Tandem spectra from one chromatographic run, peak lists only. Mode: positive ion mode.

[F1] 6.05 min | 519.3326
125.0989	4
171.0973	3
203.1713	3
227.1291	6
241.1062	3
261.2423	3
301.1436	5
342.1790	3
373.2359	3
498.8008	3
516.3749	3
517.3036	3
517.3826	44
519.3312	100

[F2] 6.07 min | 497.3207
144.0774	3
184.0769	4
199.1190	3
231.1751	4
293.2085	3
317.2173	3
375.2125	4
450.2810	3
453.2648	3
479.7956	3
494.2807	3
494.3192	3
495.3396	7
497.3196	100

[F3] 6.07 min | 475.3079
184.0708	3
184.9852	3
197.0788	4
221.1385	3
240.9211	3
265.1716	3
301.1378	3
315.1524	3
441.2675	3
456.9425	3
472.2933	3
473.3228	8
473.3567	3
475.3070	100

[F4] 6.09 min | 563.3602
181.0845	3
190.0605	2
211.0919	3
267.1239	3
377.2670	2
417.2558	6
421.2612	3
547.3485	4
553.7619	2
556.4463	2
560.3201	2
561.3408	6
561.3893	3
563.3583	100

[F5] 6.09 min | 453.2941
64.9473	2
133.0851	4
169.0859	3
227.0684	3
235.2118	3
251.1348	3
264.1622	2
290.1373	3
373.8270	3
445.3240	3
450.7828	4
451.2454	2
451.3076	5
453.2931	100

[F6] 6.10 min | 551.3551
109.0503	5
142.0631	7
169.0885	6
171.0675	7
179.0832	6
193.1223	7
333.1833	6
339.2557	6
340.2250	6
465.2478	7
519.3358	12
549.3439	6
549.3785	8
551.3572	100

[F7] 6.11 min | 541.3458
146.0989	2
205.0916	2
225.1115	2
227.1265	3
245.1645	2
340.3242	4
346.2108	2
403.2423	2
507.3679	2
527.3539	2
538.3301	3
538.3793	3
539.3531	7
541.3454	100

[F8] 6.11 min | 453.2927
139.0807	4
143.0506	4
159.1247	4
161.1377	4
179.1443	5
183.0321	4
185.1040	5
265.1648	5
305.1094	5
334.2328	4
345.2495	4
370.0189	4
451.3035	8
453.2935	100

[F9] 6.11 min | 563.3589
226.9585	3
243.1326	3
245.1521	3
261.1790	2
267.1164	3
303.2229	3
321.2380	3
365.1354	4
547.3538	3
547.4009	3
548.3548	5
561.3379	13
561.3885	7
563.3574	100

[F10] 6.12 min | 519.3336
102.0684	2
104.1144	1
107.0865	1
124.0809	1
227.1321	3
233.1255	1
417.2718	2
481.3486	1
512.3956	1
516.3243	2
516.3790	2
517.3071	3
517.3850	17
519.3327	100

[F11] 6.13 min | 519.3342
111.0444	1
142.0772	2
144.0726	1
171.0973	2
245.1391	1
311.2473	1
355.2072	1
395.2784	2
473.3016	2
481.3549	2
482.3324	1
516.3740	2
517.3824	18
519.3322	100

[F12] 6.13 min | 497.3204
145.1008	2
161.1250	2
177.1112	2
203.1359	1
319.2614	1
337.2764	2
366.7215	1
367.1481	2
479.3670	2
494.2712	2
494.3148	2
494.8151	2
495.3324	2
497.3195	100

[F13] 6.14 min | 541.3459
149.1314	2
152.1398	2
209.1178	3
217.1263	2
261.1146	3
277.2160	3
387.2330	2
483.2813	2
507.3706	2
538.3755	3
539.0140	2
539.2448	2
539.3567	7
541.3451	100

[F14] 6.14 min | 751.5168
164.9026	1
184.0737	3
219.0997	1
247.7554	1
251.1125	1
259.0964	1
369.3765	1
395.1954	1
432.7830	1
439.2276	1
504.3615	2
747.4102	1
749.4561	4
751.5162	100

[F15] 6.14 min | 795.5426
95.0420	2
125.0010	2
125.0974	2
203.1088	2
205.0973	2
241.1029	2
497.2951	2
511.2800	2
527.1968	2
653.3976	2
733.3785	2
793.4760	2
793.5377	4
795.5400	100

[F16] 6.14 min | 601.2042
149.0600	4
191.1062	4
233.0782	40
234.0851	9
261.1086	4
365.1283	4
381.0944	54
382.0991	13
383.0976	4
479.1653	18
480.1664	4
599.3531	4
599.4241	7
601.2018	100

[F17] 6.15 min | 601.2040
157.0272	4
233.0784	35
234.0844	10
261.1056	5
302.1367	4
365.1321	3
374.4074	3
381.0950	37
382.1014	8
479.1645	17
480.1699	6
497.3262	4
599.3323	6
601.2042	100

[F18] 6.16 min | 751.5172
133.1001	2
184.0713	2
245.1614	2
249.0654	2
266.1078	2
266.1565	1
275.2016	2
343.2352	1
534.3018	2
561.3491	2
735.6366	2
747.4025	2
749.4471	3
751.5169	100

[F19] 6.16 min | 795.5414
173.1355	1
184.0739	2
189.1103	1
193.1651	1
233.1180	1
283.0299	2
361.2134	2
463.2372	1
681.3957	2
792.4654	2
793.4226	2
793.4644	2
793.5107	5
795.5421	100

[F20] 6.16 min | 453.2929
104.0730	2
105.0673	2
133.0846	2
146.0941	2
199.1272	2
295.1236	2
309.1936	2
354.3305	2
394.8358	2
406.7699	2
450.2838	2
450.7892	2
451.3064	2
453.2933	100

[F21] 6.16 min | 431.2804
99.0437	5
107.0886	4
133.0873	4
177.1142	3
195.0489	4
203.1853	4
251.2449	4
311.2972	4
312.2974	6
411.3602	4
417.9219	4
428.7634	3
429.3142	5
431.2797	100

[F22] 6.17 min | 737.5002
119.0865	5
184.0666	5
201.1300	5
214.1742	5
240.0913	5
254.1560	6
323.3621	5
479.2986	5
543.3248	7
564.3491	5
570.3784	5
734.4618	7
735.4335	13
737.4991	100

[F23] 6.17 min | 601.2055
105.0345	7
163.0785	3
231.0621	3
233.0795	48
234.0818	6
261.1121	5
381.0961	30
382.0973	7
479.1667	27
480.1738	5
517.3806	2
564.3583	3
599.4250	4
601.2049	100

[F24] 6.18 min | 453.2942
73.9179	1
141.0968	1
164.1097	2
177.1199	1
195.1380	1
217.1178	1
230.1495	1
254.1247	1
383.7418	1
424.4595	1
438.9482	2
450.7851	2
451.2968	2
453.2931	100

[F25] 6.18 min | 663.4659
125.0931	1
184.0755	6
195.1241	1
240.1594	1
280.9248	1
319.2304	1
365.1400	1
427.2666	2
493.3263	1
586.2206	1
608.3256	1
645.3960	1
661.4404	3
663.4648	100

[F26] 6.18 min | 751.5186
105.0674	1
123.0863	1
184.0728	2
209.1168	1
245.1411	1
421.2122	1
437.2063	1
547.3099	1
619.4499	1
636.9023	1
748.4283	1
749.4527	1
749.4720	2
751.5187	100

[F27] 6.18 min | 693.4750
125.0017	5
135.1161	7
184.0730	57
186.0786	5
221.1563	7
289.1822	7
317.1696	5
379.2328	5
439.3274	6
507.2960	7
551.4251	5
691.3596	5
691.3983	7
693.4742	100

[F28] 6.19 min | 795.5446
131.0878	1
184.0743	2
203.1771	2
235.1629	1
255.1781	1
265.2040	2
313.2737	1
317.2491	2
361.1837	2
623.3161	1
645.3253	1
663.4395	2
793.4891	2
795.5453	100

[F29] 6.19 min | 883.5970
119.0867	2
184.0695	2
235.1598	2
275.1178	2
338.1854	2
380.2325	2
486.2897	2
513.2672	2
517.2870	2
537.3449	2
879.5311	2
881.4913	2
881.5374	3
883.5964	100

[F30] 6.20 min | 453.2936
107.0497	1
135.1182	2
149.1310	1
166.0873	2
173.1384	2
175.1063	2
232.1236	2
247.1241	1
300.0945	2
418.8336	2
421.3564	1
450.2915	3
450.7866	2
453.2936	100

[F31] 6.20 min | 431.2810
147.1176	2
171.1141	2
177.1117	3
201.1332	2
273.2725	2
299.2409	2
311.2957	2
314.2601	1
395.2831	2
411.3754	2
415.4345	2
416.3063	2
429.3226	6
431.2802	100

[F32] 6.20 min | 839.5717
123.1194	1
259.1225	1
275.1658	1
398.7061	1
425.2756	1
469.2790	1
476.2440	1
507.2947	1
711.2985	1
804.9235	1
810.3314	1
836.4679	1
837.5081	3
839.5711	100

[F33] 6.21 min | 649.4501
134.0665	6
184.0696	7
211.0578	7
283.2727	6
293.2041	7
379.2092	13
445.2993	7
473.2805	6
475.3199	6
483.9512	6
490.9313	6
646.4366	6
647.4125	14
649.4409	100

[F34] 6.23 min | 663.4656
95.0848	1
108.0870	1
166.0948	1
184.0690	2
221.0793	1
225.1453	1
262.1591	1
319.2248	1
354.2001	1
379.2597	1
419.8757	1
482.4341	1
661.4249	1
663.4660	100

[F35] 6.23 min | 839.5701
93.0675	1
129.0694	2
171.1008	3
193.0896	1
233.0726	2
367.2323	2
497.3400	2
504.0763	1
575.4142	2
700.8470	2
739.3308	2
837.4973	2
837.5394	2
839.5696	100

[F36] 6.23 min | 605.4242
97.8738	6
119.0837	8
128.0661	6
143.0864	7
153.8369	7
198.0905	6
227.1817	7
235.1475	6
337.1076	7
541.3294	6
567.3168	6
603.3843	7
603.5922	6
605.4206	100

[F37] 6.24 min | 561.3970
76.9277	2
105.8658	2
121.1001	2
125.1010	3
147.0837	2
150.1013	3
163.0737	3
199.0825	2
248.2191	3
251.1326	2
293.1358	3
293.1715	2
547.3673	4
561.3973	100

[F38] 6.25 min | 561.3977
121.0996	5
136.0793	5
147.1239	5
161.0874	5
211.1039	6
213.0332	5
243.2135	5
272.2084	6
487.3382	6
504.3086	5
514.2930	5
547.3546	10
559.3638	11
561.3979	100

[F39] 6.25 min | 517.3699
119.0932	2
121.1001	2
175.0904	2
189.1570	2
193.0354	1
276.8306	1
320.3521	2
328.1863	2
343.2357	2
374.2040	1
408.4445	2
489.3903	2
515.3740	8
517.3716	100

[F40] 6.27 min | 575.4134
155.0676	1
191.1861	1
195.1015	1
209.1222	1
260.1396	1
267.1688	1
301.1286	1
409.8601	1
473.8513	1
496.4801	1
541.3488	1
573.3317	1
573.3930	1
575.4136	100

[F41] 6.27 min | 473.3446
95.0828	2
96.8652	2
114.0568	2
131.1037	2
133.9329	2
135.0051	2
137.1367	2
169.1273	2
200.1050	2
217.1441	2
220.9345	2
294.1273	2
432.3161	2
473.3456	100

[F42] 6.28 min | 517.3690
52.0301	8
95.0809	8
95.1178	8
107.0949	9
109.1023	9
130.9398	8
227.1248	8
238.0378	9
272.1656	8
277.1779	8
374.1924	8
401.2451	8
515.3682	34
517.3708	100

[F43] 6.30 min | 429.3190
51.9527	3
161.0268	3
161.1000	3
174.1917	3
175.1483	3
187.1523	3
199.1442	3
211.1443	3
229.1651	3
239.1712	2
263.1646	3
311.3024	2
322.9731	3
429.3197	100

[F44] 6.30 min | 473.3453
109.1014	8
134.0687	7
147.1126	9
159.0823	8
161.1441	9
166.0769	7
187.0381	8
215.1761	8
239.1405	10
283.2190	9
363.1513	8
456.2159	8
471.3365	10
473.3431	100

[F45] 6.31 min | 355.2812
119.0888	10
124.9952	11
138.9824	10
169.9870	10
181.0604	8
188.1492	10
241.1063	11
243.1328	8
258.0576	11
269.1235	8
289.1831	10
296.1838	8
333.8951	8
355.2815	100

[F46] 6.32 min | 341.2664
97.9663	8
105.0350	19
105.0675	7
163.0696	10
163.1000	9
164.1709	6
175.1168	7
207.0472	7
221.0499	11
225.1186	11
233.0605	9
249.2196	6
307.0650	7
341.2669	100

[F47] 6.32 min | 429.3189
109.1023	8
121.0651	8
123.0731	8
145.1226	8
173.0730	9
175.1510	9
188.1520	9
251.0467	10
299.1721	8
333.1763	9
342.8012	8
379.3490	9
411.3639	8
429.3197	100

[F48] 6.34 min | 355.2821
100.9686	10
114.0483	7
114.9781	8
115.0656	8
125.1352	9
128.0593	8
145.0984	8
182.1214	7
186.8205	7
297.9761	9
329.1810	8
335.2697	8
339.3379	7
355.2816	100

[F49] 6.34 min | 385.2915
110.0743	9
113.8700	9
132.0891	12
134.0456	9
149.0580	8
181.0523	14
185.0851	10
235.2176	11
253.0384	8
262.0012	8
277.2209	8
340.1736	8
369.1513	9
385.2933	100

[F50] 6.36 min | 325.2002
99.0477	15
114.9888	10
115.0507	11
143.0911	11
157.0971	9
199.1077	11
206.2039	11
213.0700	13
236.7449	13
237.1122	12
267.2088	11
269.1357	27
285.1362	9
325.2000	100

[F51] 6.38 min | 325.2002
50.9713	13
98.9786	17
102.1349	11
104.9819	9
115.0572	13
130.0813	12
161.1430	10
178.9982	12
205.0322	14
224.1471	16
245.9751	15
269.1356	16
314.0134	11
325.2015	100

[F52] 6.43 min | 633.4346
105.0736	9
163.1458	7
203.0497	10
282.1427	10
317.1745	13
321.6882	7
355.2743	11
368.2965	7
373.2026	7
573.3633	7
623.9469	7
631.4091	9
631.5793	10
633.4338	100

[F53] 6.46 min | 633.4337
102.0705	24
143.0888	21
147.1174	21
191.1036	26
193.0867	21
245.2270	23
262.1140	27
317.1681	31
318.1744	26
425.3081	23
630.2310	29
631.2476	23
631.4207	88
633.4333	100

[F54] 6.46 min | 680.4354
171.1074	21
184.0734	32
227.1255	22
245.1398	20
306.8941	16
337.1051	15
365.1339	17
425.2384	14
493.3208	17
500.4272	28
615.3982	18
677.4551	40
678.4704	20
680.4369	100

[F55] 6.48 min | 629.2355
121.0986	13
135.1153	20
158.0990	12
163.0786	17
205.1270	12
229.0404	12
240.0666	12
261.1097	71
409.1118	15
410.1221	15
507.1929	19
563.3669	17
627.3978	16
629.2389	100

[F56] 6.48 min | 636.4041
123.0376	6
147.1179	9
163.1048	5
233.1938	5
277.2121	6
317.1714	10
337.1023	7
369.1320	5
455.3761	6
633.3201	16
633.4327	7
634.3516	12
634.4244	20
636.4062	100

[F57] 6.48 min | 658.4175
107.0557	30
155.1046	27
227.1303	35
259.1766	31
311.2562	31
349.2334	30
361.1945	28
365.1362	33
409.3486	26
623.4490	27
655.4169	45
656.3880	34
656.4485	57
658.4150	100

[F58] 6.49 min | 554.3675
185.1364	7
195.1405	9
211.1990	8
248.2282	7
253.0749	8
253.1342	10
267.1533	8
313.2662	8
329.1985	8
487.3621	11
529.3493	8
547.1927	8
551.3580	8
554.3691	100

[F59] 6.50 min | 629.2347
109.0649	13
110.9754	9
135.0768	9
143.0936	10
184.0749	11
249.1457	12
261.1115	51
261.1506	10
317.1735	16
409.1277	31
410.1360	15
507.1997	19
627.4126	22
629.2372	100

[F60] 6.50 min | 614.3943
133.0897	5
231.2307	5
261.1171	7
325.1924	13
343.2246	5
470.2830	5
503.3223	6
593.4062	5
597.2924	6
603.9197	5
611.3959	9
612.3723	6
612.4374	5
614.3926	100

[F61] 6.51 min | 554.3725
109.1010	8
177.1263	5
179.1046	5
195.1011	5
238.1483	6
241.1401	5
275.2020	5
309.2842	5
369.2433	6
488.3365	6
535.4015	6
551.3355	21
552.3430	26
554.3722	100

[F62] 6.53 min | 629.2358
221.1219	6
261.1113	56
262.1164	11
287.0987	7
388.2524	10
409.1289	33
410.1271	9
507.2007	18
508.1938	16
592.3802	8
593.3823	7
626.3681	7
627.4099	6
629.2348	100

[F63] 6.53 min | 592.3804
311.2629	4
324.2216	3
367.6632	3
388.2363	4
409.3539	4
413.3727	3
548.0823	3
551.3336	5
552.3577	4
553.3740	4
589.3566	5
589.4076	5
590.4484	7
592.3804	100

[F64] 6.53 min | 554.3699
107.0813	6
179.1046	6
193.1239	5
261.1243	12
311.1867	5
311.2588	6
353.2635	6
383.2823	5
478.5465	6
535.3136	7
539.0286	5
551.3339	12
552.3604	6
554.3719	100

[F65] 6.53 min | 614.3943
184.1208	19
187.9884	19
189.1260	20
255.9442	20
311.2526	33
365.1351	30
388.2458	32
484.2223	20
542.8578	20
576.3842	21
578.8730	20
581.3395	20
612.4064	20
614.3932	100

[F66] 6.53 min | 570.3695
161.1076	3
178.0656	4
188.0947	4
191.1712	5
195.1444	4
226.9643	4
256.1415	4
268.1100	4
371.1754	4
423.2840	4
563.5066	4
567.3686	7
568.3788	5
570.3650	100

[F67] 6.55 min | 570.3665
123.1126	3
146.0941	3
207.1270	3
274.3182	3
285.1796	4
302.2144	3
308.1526	3
509.2811	3
550.3742	3
567.3307	4
567.4005	4
568.3380	4
568.3994	4
570.3668	100

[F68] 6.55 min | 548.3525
153.1003	3
177.1128	3
249.1909	3
261.1126	3
291.1506	3
302.2109	3
307.1899	3
489.3544	4
545.3531	11
545.3988	4
546.3488	8
546.3914	4
546.4073	4
548.3530	100

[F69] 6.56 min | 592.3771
157.1144	15
281.1477	14
305.1823	16
309.2111	14
311.2576	100
312.2568	34
337.1009	15
349.2607	15
553.3686	15
554.3568	14
589.3883	24
589.4397	14
590.3663	15
592.3810	81

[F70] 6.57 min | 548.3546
185.0797	2
193.1182	3
249.1138	3
261.1108	3
264.1977	2
365.1394	3
377.2177	3
393.4031	2
531.7588	2
545.3423	9
545.3843	3
546.3369	6
546.3726	7
548.3538	100

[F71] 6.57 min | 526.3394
107.0838	3
134.1101	2
235.1993	2
263.1645	2
271.2413	2
337.2314	2
365.1546	2
387.2473	3
413.2578	3
463.5285	3
484.3737	2
509.1917	2
523.3500	3
526.3395	100

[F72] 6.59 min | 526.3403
92.9294	2
127.0734	2
149.0629	2
155.1889	2
191.1787	3
213.1861	2
229.1640	2
235.1475	2
317.2071	2
380.1237	2
518.8708	2
524.3097	2
524.3618	2
526.3413	100

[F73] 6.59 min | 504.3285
119.0866	2
155.0996	2
177.1667	3
195.1129	2
219.0705	2
233.1165	3
246.1651	2
293.2060	5
316.2227	2
330.8319	2
434.1868	2
501.3560	3
502.3843	2
504.3275	100

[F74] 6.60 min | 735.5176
98.0725	9
133.1034	14
179.1098	8
221.0941	9
227.1306	9
245.1803	8
437.2199	9
548.3768	17
556.4370	8
635.4575	8
677.4520	8
717.4508	13
733.4501	26
735.5229	100

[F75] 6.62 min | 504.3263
92.0057	2
141.0787	2
218.1617	2
283.2453	2
336.2276	2
337.7169	2
345.2161	2
361.2284	2
425.3362	2
465.7053	2
469.3296	2
502.3199	3
502.3655	2
504.3262	100

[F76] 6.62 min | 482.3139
65.8992	2
113.0586	2
123.1147	2
175.1464	3
177.1167	2
177.1563	2
184.0800	2
189.1348	2
247.1735	2
364.1935	2
407.3242	3
416.3257	2
467.3629	3
482.3134	100

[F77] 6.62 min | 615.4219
95.0827	7
117.0813	8
128.1154	7
158.9917	8
247.1329	8
317.1725	11
333.2010	9
432.2907	7
436.3226	8
459.2709	7
524.2877	8
608.4569	7
613.4142	22
615.4226	100

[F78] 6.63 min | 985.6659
59.0431	12
98.9684	15
111.0841	11
169.0961	15
194.1140	12
209.1592	12
231.1754	12
337.2274	13
398.2130	12
482.3417	14
498.3774	18
565.3727	15
674.4348	12
985.6641	100

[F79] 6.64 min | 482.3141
111.0717	2
155.0155	3
201.1684	2
221.1088	3
258.1501	2
276.1195	3
297.2283	3
326.1719	2
336.2243	3
357.2466	3
479.3292	3
479.3540	3
480.3803	3
482.3136	100

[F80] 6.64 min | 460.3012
57.9739	2
97.0669	2
133.1025	3
177.1143	2
200.1134	2
237.1427	2
240.0698	3
274.1933	2
285.1597	2
289.2066	2
441.1878	2
457.3551	3
458.3562	3
460.3002	100

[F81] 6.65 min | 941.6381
121.0650	9
184.0744	10
285.1090	10
347.2119	10
366.2535	9
493.2889	9
583.3192	9
597.3308	10
606.4825	9
647.4227	10
660.3578	9
711.2711	9
939.5621	15
941.6407	100

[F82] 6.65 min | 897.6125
96.0586	2
179.1062	2
185.0500	2
197.1205	2
227.1426	2
257.1829	2
430.2554	3
509.3263	2
577.3426	3
672.4822	2
894.5375	4
895.5648	3
895.6385	2
897.6115	100

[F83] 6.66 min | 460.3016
73.1081	2
109.1023	2
141.0765	2
161.1303	2
184.0722	2
188.1056	2
261.0335	2
285.2618	2
403.9760	2
446.0504	2
457.3656	2
457.3960	2
457.8014	2
460.3017	100

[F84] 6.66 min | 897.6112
133.0989	4
161.1000	4
165.0918	4
168.0894	4
170.0518	4
197.0481	4
277.2144	5
370.0231	4
399.0950	4
407.2116	4
603.6166	4
611.3846	4
894.5912	11
897.6151	100

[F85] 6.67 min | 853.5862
145.1033	2
183.1157	2
184.0690	2
221.0704	2
227.1259	2
349.3929	2
357.2078	2
417.3047	2
471.2061	2
525.3025	2
667.5004	2
711.3934	2
851.6041	4
853.5865	100

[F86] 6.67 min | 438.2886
121.0607	3
123.1142	3
143.0388	3
145.1033	3
167.0624	3
243.2174	3
303.2094	3
319.1786	3
322.1411	3
411.3590	3
417.3250	3
423.9887	3
424.3696	3
438.2884	100

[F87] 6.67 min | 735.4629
125.0962	15
171.0994	20
227.1253	18
321.2430	18
435.2275	18
437.2280	21
530.3547	16
547.3531	29
547.3863	16
611.3837	16
670.0972	17
717.4568	24
733.4394	30
735.4694	100

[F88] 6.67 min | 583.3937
157.1246	6
225.1621	6
262.2470	9
323.2641	6
345.2240	6
381.2528	6
397.2144	7
460.3064	8
503.7817	6
541.2975	6
553.3433	7
581.3879	12
581.4114	10
583.3904	100

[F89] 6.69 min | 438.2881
96.1347	4
107.0845	4
121.1000	7
138.0998	5
145.1008	4
210.1630	4
213.1733	4
221.1561	5
247.0862	4
293.2480	4
355.2148	5
359.2248	6
381.3496	4
438.2878	100

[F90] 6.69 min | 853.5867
146.9799	3
226.9513	2
227.1274	3
261.1587	2
309.0539	2
365.2039	2
369.1475	2
414.2312	2
441.2783	2
820.6877	2
822.7282	2
851.5229	5
851.5927	3
853.5825	100

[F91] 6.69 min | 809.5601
118.9694	1
151.1189	1
184.0728	7
185.0750	1
227.1246	2
275.1841	1
357.8016	1
432.2250	1
466.3204	1
491.3169	1
501.1428	1
650.4416	1
807.5215	1
809.5585	100

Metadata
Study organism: Homo sapiens
MS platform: maXis
Study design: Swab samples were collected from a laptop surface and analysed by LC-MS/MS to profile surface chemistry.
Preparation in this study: Swabs of laptop surface extracted and analysed by LC-MS/MS on a Bruker maXis instrument.
Setting: laptop surface
Material: laptop surface swab
Title: laptop v3
